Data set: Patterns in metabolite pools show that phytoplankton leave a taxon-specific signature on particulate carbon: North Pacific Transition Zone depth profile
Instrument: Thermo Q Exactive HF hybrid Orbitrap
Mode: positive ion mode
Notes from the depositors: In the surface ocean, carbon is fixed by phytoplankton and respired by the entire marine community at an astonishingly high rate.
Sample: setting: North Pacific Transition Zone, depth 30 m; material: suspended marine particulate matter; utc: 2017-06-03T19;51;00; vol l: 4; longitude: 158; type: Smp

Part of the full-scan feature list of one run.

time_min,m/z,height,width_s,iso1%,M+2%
10.86,116.118,9.8e5,5,-,-
10.86,871.078,6.4e5,30,-,-
10.87,121.068,1.6e6,4,10,-
10.87,105.104,1.2e6,5,-,-
10.87,201.123,1.2e6,4,10,-
10.87,874.074,1.2e6,30,80,62
10.87,155.029,1.1e6,4,-,-
10.87,73.077,7.7e5,4,-,-
10.87,101.108,5.4e5,5,-,-
10.87,87.092,4.7e5,5,-,-
10.87,85.077,4.7e5,5,-,-
10.89,716.062,2.0e6,40,-,-
10.89,71.061,1.1e6,5,-,-
10.89,137.063,8.5e5,4,-,-
10.89,718.059,7.5e5,40,-,-
10.90,551.062,2.0e6,40,-,-
10.90,607.060,9.1e5,34,-,-
10.90,285.047,8.1e5,42,-,-
10.90,60.064,7.0e5,4,-,-
10.90,181.038,6.1e5,43,-,-
10.90,283.050,4.7e5,46,-,-
10.92,391.053,7.3e5,43,-,-
10.92,198.011,6.1e5,18,8,33
10.92,445.055,5.0e5,35,-,-
10.93,247.058,1.4e6,7,7,-
10.95,419.552,6.4e5,34,-,-
10.95,156.032,5.6e5,7,-,-
11.00,179.074,1.9e7,12,7,5
11.00,117.055,1.4e6,11,6,1
11.00,499.057,9.1e5,41,-,-
11.00,606.062,8.7e5,34,-,-
11.00,497.060,7.5e5,41,15,-
11.00,608.059,5.0e5,30,-,-
11.01,719.058,3.6e6,46,7,32
11.01,340.047,2.2e6,46,-,-
11.01,177.043,1.9e6,42,-,-
11.01,446.054,1.6e6,41,28,63
11.01,87.092,1.6e6,4,-,-
11.01,444.057,1.4e6,43,-,-
11.01,710.071,1.3e6,39,-,-
11.01,605.063,8.4e5,38,-,-
11.01,287.044,5.4e5,46,-,-
11.01,604.065,4.8e5,33,-,-
11.03,179.041,1.9e6,43,-,-
11.03,501.054,7.0e5,38,-,-
11.09,245.113,2.2e7,7,11,1
11.09,347.145,2.0e7,6,16,3
11.09,120.066,3.0e6,4,5,-
11.09,133.074,2.1e6,6,4,-
11.09,269.105,2.1e6,6,12,4
11.09,114.066,1.1e6,6,4,-
11.09,74.061,5.3e5,6,-,-
11.11,132.077,1.8e8,6,5,-
11.11,90.055,1.4e7,6,3,-
11.11,242.115,2.4e6,6,8,-
11.11,234.077,1.4e6,16,15,-
11.11,250.129,7.8e5,7,12,-
11.11,275.135,6.7e5,12,-,-
11.13,176.092,1.0e7,6,7,1
11.13,130.086,8.1e5,6,8,-
11.13,112.087,7.9e5,5,-,-
11.13,159.076,5.0e5,8,-,-
11.14,93.074,3.0e6,7,3,-
11.14,101.071,5.0e5,6,-,-
11.16,135.048,2.0e6,95,8,-
11.16,148.043,1.1e6,7,5,-
11.16,139.018,1.0e6,12,7,-
11.16,84.081,8.0e5,215,7,-
11.16,248.113,5.6e5,7,-,-
11.17,429.137,8.0e6,8,19,8
11.17,294.155,8.3e5,7,18,-
11.17,129.066,6.9e5,15,8,-
11.17,114.092,4.7e5,14,-,-
11.19,104.107,5.4e6,11,6,-
11.19,336.087,1.7e6,11,9,-
11.19,184.073,1.6e6,10,6,-
11.19,469.198,7.8e5,9,-,-
11.19,125.000,6.6e5,9,-,-
11.19,190.107,5.0e5,9,-,-
11.20,258.110,1.9e8,10,9,1
11.20,156.077,8.5e6,14,6,-
11.20,280.092,2.6e6,11,8,-
11.20,110.072,2.6e6,14,6,3
11.20,515.213,1.1e6,6,16,-
11.24,193.053,3.0e7,9,7,5
11.24,157.074,4.7e6,14,7,-
11.24,111.069,1.3e6,14,-,-
11.26,138.055,5.8e5,65,-,-
11.28,76.076,9.3e5,59,-,-
11.28,195.076,6.0e5,9,12,-
11.29,62.061,2.0e7,29,3,-
11.32,275.124,2.1e6,10,11,-
11.32,194.102,1.7e6,9,8,-
11.32,312.041,1.0e6,21,6,-
11.35,218.139,1.2e6,8,11,-
11.37,87.092,6.1e5,4,-,-
11.40,275.071,6.8e6,9,9,5
11.40,273.148,9.8e5,27,-,-
11.40,148.004,7.7e5,23,-,-
11.43,139.015,5.2e5,9,-,-
11.45,146.092,7.3e5,9,5,-
11.46,118.086,8.2e6,654,5,-
11.46,206.102,1.1e6,8,8,-
11.46,192.069,8.9e5,9,9,5
11.46,251.037,8.4e5,14,6,11
11.46,143.049,7.7e5,16,-,-
11.46,130.050,5.0e5,6,-,-
11.48,126.022,2.0e7,17,2,5
11.48,167.049,1.3e6,15,4,5
11.48,90.092,5.6e5,48,6,-
11.49,132.066,3.3e6,10,5,-
11.49,95.061,2.6e6,208,-,-
11.49,171.113,1.5e6,210,10,-
11.49,112.087,1.2e6,204,-,-
11.49,132.102,1.0e6,88,-,-
11.49,348.070,9.0e5,9,12,-
11.49,124.087,8.9e5,219,-,-
11.51,120.066,1.5e6,10,5,-
11.51,140.047,1.3e6,10,4,-
11.54,303.119,1.6e7,9,13,2
11.54,363.140,7.6e5,10,17,-
11.60,209.048,7.7e7,10,7,5
11.61,110.027,1.3e6,10,-,-
11.61,332.075,8.9e5,11,11,-
11.64,88.113,7.6e5,36,-,-
11.66,372.190,2.0e6,11,-,-
11.66,491.224,1.2e6,13,23,5
11.67,147.076,5.5e7,10,6,1
11.67,130.050,3.6e7,10,5,1
11.67,84.045,6.0e6,10,6,-
11.67,171.076,2.7e6,11,8,-
11.67,377.146,2.7e6,10,-,-
11.67,169.058,9.9e5,11,5,-
11.67,358.164,4.9e5,9,-,-
11.69,168.044,6.2e5,10,-,-
11.70,101.071,1.1e6,19,-,-
11.70,588.234,8.2e5,11,8,6
11.73,282.118,4.6e6,8,10,2
11.73,102.128,2.0e6,53,7,-
11.79,333.129,1.2e8,10,14,2
11.81,133.061,2.9e6,10,4,-
11.82,259.031,1.2e6,9,7,11
11.84,179.074,8.0e5,11,-,-
11.84,155.043,7.1e5,9,-,-
11.85,90.055,1.5e7,9,3,-
11.90,104.071,1.3e7,9,5,-
11.90,86.061,1.9e6,9,5,-
11.90,87.045,1.7e6,9,5,-
11.98,118.061,5.3e6,9,4,-
12.01,88.113,3.1e6,34,6,-
12.01,415.122,1.4e6,11,16,8
12.05,106.050,3.4e6,10,4,1
12.05,319.114,6.5e5,8,14,-
12.12,148.060,2.3e6,7,6,-
12.13,234.077,2.8e6,28,7,-
12.16,76.040,1.2e7,9,2,-
12.16,246.156,6.2e6,11,10,-
12.20,238.045,5.9e5,9,7,-
12.21,216.063,1.3e6,9,-,-
12.28,218.150,1.2e6,14,-,-
12.29,159.076,1.5e6,9,7,-
12.31,176.103,2.6e6,9,7,-
12.32,348.070,6.9e6,12,10,2
12.32,353.056,4.8e6,11,11,-
12.32,285.144,4.5e6,10,28,-
12.32,175.071,2.4e6,7,6,-
12.32,559.158,1.8e6,13,20,5
12.32,564.144,1.3e6,12,20,5
12.32,139.018,1.0e6,90,-,-
12.32,370.052,6.0e5,12,11,-
12.34,399.145,1.4e6,17,18,4
12.34,276.167,7.5e5,28,10,-
12.38,61.040,9.1e5,206,-,-
12.48,308.116,1.5e6,10,12,6
12.49,126.066,5.5e5,162,-,-
12.49,90.092,5.3e5,167,-,-
12.51,259.031,2.9e6,8,8,9
12.52,377.146,1.3e6,11,-,-
12.52,372.190,4.7e5,10,-,-
12.55,148.060,6.0e7,8,5,1
12.55,212.095,4.2e7,119,7,6
12.55,130.050,1.3e7,8,6,1
12.55,84.045,7.1e6,8,6,-
12.55,102.055,2.8e6,8,4,-
12.55,171.076,1.3e6,9,9,-
12.55,336.096,6.7e5,9,12,5
12.57,359.148,6.4e5,9,23,-
12.57,248.161,5.5e5,13,-,-
12.60,175.083,8.5e5,9,8,-
12.61,184.073,2.8e7,16,5,1
12.66,206.055,7.4e5,18,-,-
12.67,439.142,1.5e6,10,17,4
12.69,162.076,8.4e5,8,6,-
12.83,134.045,3.8e6,9,-,-
12.83,178.009,6.7e5,10,-,-
12.87,303.178,1.3e6,11,11,-
12.89,186.053,7.6e5,20,4,-
12.90,201.035,4.9e5,18,-,-
12.94,104.107,2.1e6,21,-,-
12.95,176.067,5.6e5,7,5,-
13.01,262.151,8.2e5,14,11,-
13.20,232.141,1.5e6,12,9,-
13.25,308.116,5.2e5,10,14,4
13.30,273.148,6.4e5,109,10,-
13.48,312.041,6.8e5,110,-,-
13.50,62.061,1.1e7,113,3,-
13.60,175.144,7.4e5,16,10,-
13.74,417.151,9.1e5,9,17,3
14.25,403.135,4.7e5,8,16,-
14.29,139.018,1.3e6,106,5,-
14.39,203.150,1.4e6,18,9,-
14.39,128.954,5.2e5,26,-,-
14.57,353.936,1.8e6,166,5,46
14.60,116.144,1.8e6,8,8,-
14.63,133.028,3.2e7,32,-,-
14.65,248.022,2.4e7,29,-,-
14.65,593.003,1.1e7,23,8,23
14.65,363.015,1.1e7,27,-,-
14.65,478.009,9.4e6,24,5,17
14.65,707.997,8.1e6,22,13,30
14.65,250.017,2.3e6,29,-,-
14.65,575.977,1.1e6,22,8,25
14.65,460.983,7.9e5,22,6,16
14.65,880.488,7.2e5,15,77,34
14.66,822.991,3.2e6,21,28,35
14.66,135.024,1.5e6,32,-,-
14.68,765.494,8.3e5,15,77,27
14.69,230.995,5.0e6,28,-,-
14.69,365.011,1.4e6,27,-,-
14.69,650.501,5.3e5,19,59,-
14.88,144.982,1.3e7,571,-,-
14.88,146.980,5.8e6,554,-,-
14.88,250.988,5.5e6,155,2,-
14.88,265.003,6.5e5,89,-,-
15.05,268.014,5.9e5,195,-,-
15.08,145.986,5.6e5,547,-,-
15.11,233.915,1.4e6,512,-,-
15.11,235.913,1.2e6,512,-,-
15.38,189.160,4.7e5,21,11,-
15.80,167.123,4.8e5,25,19,-
16.39,168.596,1.1e6,22,18,-
16.85,87.092,5.2e5,4,-,-
16.86,296.046,8.2e5,346,-,-
16.96,170.068,5.4e6,18,16,-
16.96,277.111,4.8e5,17,13,5
16.97,179.074,6.8e5,17,-,-
16.97,171.066,5.2e5,18,16,-
17.14,130.086,1.3e6,23,7,-
17.14,84.081,7.7e5,63,-,-
17.16,147.113,2.6e6,21,6,-
17.77,62.061,5.4e6,393,-,-
17.79,61.040,1.0e6,407,-,-
17.80,175.119,4.0e7,19,6,-
17.80,176.116,5.8e5,19,6,-
17.80,130.098,4.8e5,19,6,-
18.86,142.939,5.0e5,92,-,-
19.44,257.933,5.0e5,12,-,-
20.69,234.077,6.4e5,211,-,-
20.71,97.992,6.5e5,231,-,-
21.07,139.018,1.9e6,325,-,-
21.56,74.097,2.6e6,328,5,-
21.84,144.927,1.3e6,10,-,-
21.91,276.914,7.9e5,9,-,-
21.93,358.919,8.2e6,9,-,-
21.94,168.946,4.3e7,9,1,1
21.94,296.918,1.9e7,9,4,-
21.94,105.043,1.1e7,6,4,-
21.94,274.936,7.0e6,9,4,2
21.94,442.901,6.2e6,8,-,-
21.94,252.928,5.7e6,7,-,-
21.94,212.936,5.7e6,9,-,-
21.94,800.812,5.5e6,7,14,-
21.94,106.972,4.2e6,9,-,-
21.94,862.813,2.1e6,7,-,-
21.94,358.893,2.0e6,7,-,-
21.94,169.980,2.0e6,8,-,-
21.94,884.795,1.9e6,7,-,-
21.94,831.813,1.8e6,6,-,-
21.94,873.804,1.5e6,6,-,-
21.94,104.009,1.1e6,8,-,-
21.94,579.866,1.1e6,6,-,-
21.94,420.867,1.0e6,7,-,-
21.94,147.998,9.1e5,8,-,-
21.94,748.332,6.4e5,6,76,-
21.94,354.895,6.3e5,7,-,-
21.94,302.905,5.9e5,7,-,-
21.96,128.954,3.2e8,10,1,1
21.96,234.918,7.2e7,9,2,1
21.96,64.016,6.0e7,6,2,-
21.96,274.910,5.0e7,8,2,-
21.96,62.982,4.7e7,10,-,-
21.96,340.882,2.4e7,8,4,2
21.96,318.900,2.0e7,8,3,2
21.96,526.883,1.9e7,8,8,4
21.96,380.900,1.8e7,8,5,3
21.96,380.875,1.3e7,8,4,-
21.96,548.865,1.1e7,8,9,5
21.96,402.882,1.0e7,8,5,-
21.96,610.866,1.0e7,8,9,5
21.96,446.846,9.7e6,7,5,-
21.96,464.883,9.2e6,8,8,-
21.96,632.848,8.9e6,7,10,-
21.96,694.848,7.9e6,7,12,5
21.96,716.830,7.5e6,7,11,-
21.96,486.865,7.0e6,8,6,-
21.96,208.939,6.5e6,8,-,-
21.96,424.864,6.3e6,8,4,-
21.96,570.847,5.0e6,7,-,-
21.96,778.830,4.9e6,7,-,-
21.96,486.839,4.8e6,7,-,-
21.96,552.811,4.4e6,7,5,-
21.96,654.830,3.6e6,7,-,-
21.96,705.839,3.4e6,6,11,-
21.96,663.848,3.0e6,7,-,-
21.96,747.831,2.7e6,6,18,-
21.96,508.847,2.6e6,7,-,-
21.96,758.821,2.5e6,6,-,-
21.96,789.821,2.3e6,5,-,-
21.96,738.812,2.3e6,7,-,-
21.96,621.857,2.2e6,7,-,-
21.96,592.829,2.2e6,7,-,-
21.96,314.903,2.1e6,7,-,-
21.96,676.812,2.0e6,6,-,-
21.96,530.829,1.9e6,7,-,-
21.96,842.804,1.9e6,6,-,-
21.96,592.803,1.6e6,5,-,-
21.96,614.811,1.5e6,7,-,-
21.96,698.795,1.4e6,7,-,-
21.96,636.793,1.4e6,7,-,-
21.96,658.775,1.4e6,7,-,-
21.96,822.794,1.3e6,7,-,-
21.96,769.812,1.3e6,6,-,-
21.96,727.821,1.3e6,6,-,-
21.96,811.804,1.2e6,6,-,-
21.96,853.795,1.1e6,5,-,-
21.96,601.848,8.9e5,6,-,-
21.96,720.775,7.5e5,6,-,-
21.96,782.776,7.1e5,6,-,-
21.96,760.794,7.0e5,6,-,-
21.96,332.869,6.6e5,8,-,-
21.96,696.821,6.2e5,6,-,-
21.96,717.332,6.2e5,6,135,-
21.96,804.758,6.1e5,6,-,-
21.96,764.739,5.3e5,7,-,-
21.96,790.323,5.3e5,5,-,-
21.96,665.821,4.8e5,6,-,-
21.97,674.839,2.5e6,6,-,-
21.97,292.876,1.8e6,8,-,-
21.97,590.857,1.2e6,7,-,-
21.97,685.830,1.2e6,6,-,-
21.97,643.839,1.1e6,6,-,-
21.97,706.341,7.1e5,6,53,-
21.97,354.877,6.1e5,8,-,-
21.97,623.829,4.8e5,5,-,-
